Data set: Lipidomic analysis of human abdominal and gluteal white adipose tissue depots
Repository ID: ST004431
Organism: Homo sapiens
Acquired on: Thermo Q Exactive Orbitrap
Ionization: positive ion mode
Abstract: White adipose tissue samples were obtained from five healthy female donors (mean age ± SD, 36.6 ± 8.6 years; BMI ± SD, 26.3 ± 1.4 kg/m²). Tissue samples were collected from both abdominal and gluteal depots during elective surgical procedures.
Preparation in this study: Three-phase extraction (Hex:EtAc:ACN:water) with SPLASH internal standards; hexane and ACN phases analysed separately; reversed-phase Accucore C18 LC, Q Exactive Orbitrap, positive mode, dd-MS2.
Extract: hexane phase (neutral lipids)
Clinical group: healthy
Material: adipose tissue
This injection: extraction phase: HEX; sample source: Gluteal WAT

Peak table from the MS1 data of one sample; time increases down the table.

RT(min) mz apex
0.18 270.3161 3.6e4
0.32 860.7726 4.1e4
0.36 689.4938 3.5e4
0.41 667.4800 4.4e4
0.45 351.2537 3.5e4
0.45 439.1513 3.4e4
0.50 391.8300 3.8e4
0.50 300.2622 3.4e4
0.50 251.1647 3.2e4
0.50 899.7917 3.2e4
0.54 671.5670 3.7e4
0.58 263.1646 3.3e4
0.63 764.6775 4.3e4
0.76 476.3077 1.6e6
0.76 316.2123 1.0e6
0.76 520.3339 8.7e5
0.76 564.3600 4.7e5
0.76 362.9268 3.3e5
0.76 608.3868 2.6e5
0.76 652.4131 1.5e5
0.76 272.1863 7.8e4
0.81 261.1123 1.6e6
0.81 327.2019 1.6e6
0.81 284.2073 1.4e6
0.81 273.1372 7.1e5
0.81 284.1878 2.9e5
0.81 272.9449 1.7e5
0.81 330.2279 1.6e5
0.81 286.2019 8.3e4
0.85 284.1710 1.7e6
0.85 402.2707 1.4e6
0.85 270.1917 1.3e6
0.85 342.2130 1.3e6
0.85 251.1761 1.2e6
0.85 298.1867 1.1e6
0.85 386.2393 9.9e5
0.85 312.2023 8.0e5
0.85 341.2291 5.8e5
0.85 328.2337 4.9e5
0.85 273.1678 4.8e5
0.85 372.2600 2.8e5
0.85 257.1370 1.4e5
0.89 268.2125 9.9e5
0.89 285.1680 6.2e5
0.89 255.1576 6.0e5
0.89 309.2278 4.5e5
0.89 277.1289 2.5e5
0.89 267.1593 1.1e5
0.94 299.1109 4.6e5
0.94 291.2536 2.1e5
0.94 310.2232 1.1e5
0.99 262.1290 1.1e6
0.99 342.3006 1.7e5
0.99 251.1648 8.6e4
0.99 313.2010 6.2e4
1.03 318.2814 1.9e6
1.03 420.3328 1.8e6
1.03 300.2903 1.8e6
1.03 318.3007 1.4e6
1.03 641.4677 1.1e6
1.03 304.3003 1.0e6
1.03 357.1476 7.4e5
1.03 376.3064 7.2e5
1.03 414.2856 6.5e5
1.03 371.1633 5.4e5
1.03 460.2706 5.2e5
1.03 341.1965 4.7e5
1.03 311.1857 4.5e5
1.03 343.2959 4.1e5
1.03 468.3908 3.8e5
1.03 415.2123 3.7e5
1.03 265.1805 3.5e5
1.03 288.2539 3.3e5
1.03 354.2282 3.1e5
1.03 267.1232 3.0e5
1.03 356.2438 2.9e5
1.03 474.3074 2.7e5
1.03 432.2389 2.7e5
1.03 258.2796 2.7e5
1.03 285.1336 2.5e5
1.03 598.4457 2.4e5
1.03 271.1892 2.4e5
1.03 385.1789 2.4e5
1.03 295.1909 2.3e5
1.03 548.3472 2.2e5
1.03 362.2896 2.1e5
1.03 460.2942 1.9e5
1.03 253.1804 1.6e5
1.03 294.2644 1.6e5
1.03 332.2799 1.5e5
1.03 504.3207 1.5e5
1.03 285.2066 1.5e5
1.03 328.2129 1.5e5
1.03 255.1961 1.4e5
1.03 491.1129 1.4e5
1.03 336.3114 1.4e5
1.03 323.1859 1.3e5
1.03 260.2225 1.3e5
1.03 386.2546 1.2e5
1.03 316.2852 1.1e5
